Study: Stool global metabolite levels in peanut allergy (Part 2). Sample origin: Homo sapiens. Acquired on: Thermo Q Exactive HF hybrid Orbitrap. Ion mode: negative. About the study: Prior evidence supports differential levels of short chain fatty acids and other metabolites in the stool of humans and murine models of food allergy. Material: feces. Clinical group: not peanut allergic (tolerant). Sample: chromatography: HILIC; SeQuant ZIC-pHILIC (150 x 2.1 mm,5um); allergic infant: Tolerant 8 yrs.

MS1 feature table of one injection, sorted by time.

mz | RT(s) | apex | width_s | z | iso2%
371.190 | 178 | 4.8e4 | 13 | - | -
419.280 | 178 | 4.6e4 | 14 | - | -
419.244 | 178 | 4.5e4 | 8 | - | -
265.181 | 180 | 1.1e5 | 22 | - | -
254.627 | 180 | 8.9e4 | 21 | - | -
551.395 | 180 | 8.3e4 | 26 | 1 | -
121.029 | 180 | 6.2e4 | 10 | - | -
205.152 | 180 | 6.0e4 | 16 | - | -
309.171 | 180 | 5.3e4 | 12 | - | -
302.218 | 180 | 4.8e4 | 12 | - | -
276.202 | 181 | 1.5e5 | 21 | 2 | -
265.108 | 181 | 1.1e5 | 16 | - | -
214.112 | 181 | 1.1e5 | 14 | - | -
473.219 | 181 | 9.6e4 | 17 | - | -
218.160 | 181 | 8.9e4 | 22 | - | -
207.104 | 181 | 7.3e4 | 14 | - | -
390.240 | 181 | 6.0e4 | 16 | - | -
385.260 | 181 | 5.9e4 | 25 | - | -
197.154 | 181 | 5.8e4 | 14 | - | -
276.138 | 181 | 4.7e4 | 11 | - | -
415.216 | 182 | 3.0e5 | 14 | 1 | -
345.211 | 182 | 2.8e5 | 12 | 1 | -
413.200 | 182 | 2.3e5 | 17 | 1 | -
204.144 | 182 | 2.2e5 | 19 | 2 | -
373.275 | 182 | 2.0e5 | 19 | - | -
385.168 | 182 | 1.6e5 | 16 | - | -
455.207 | 182 | 1.5e5 | 17 | 1 | -
217.152 | 182 | 1.4e5 | 20 | 2 | -
187.133 | 182 | 1.1e5 | 12 | - | -
247.117 | 182 | 1.1e5 | 19 | - | -
323.125 | 182 | 1.1e5 | 38 | 2 | -
320.228 | 182 | 8.2e4 | 19 | - | -
243.197 | 182 | 7.7e4 | 14 | - | -
409.296 | 182 | 7.2e4 | 19 | - | -
529.283 | 182 | 6.9e4 | 24 | - | -
263.194 | 182 | 6.9e4 | 23 | - | -
503.340 | 182 | 6.4e4 | 13 | - | -
261.150 | 182 | 5.6e4 | 14 | - | -
297.207 | 182 | 5.5e4 | 23 | - | -
284.656 | 182 | 5.4e4 | 24 | - | -
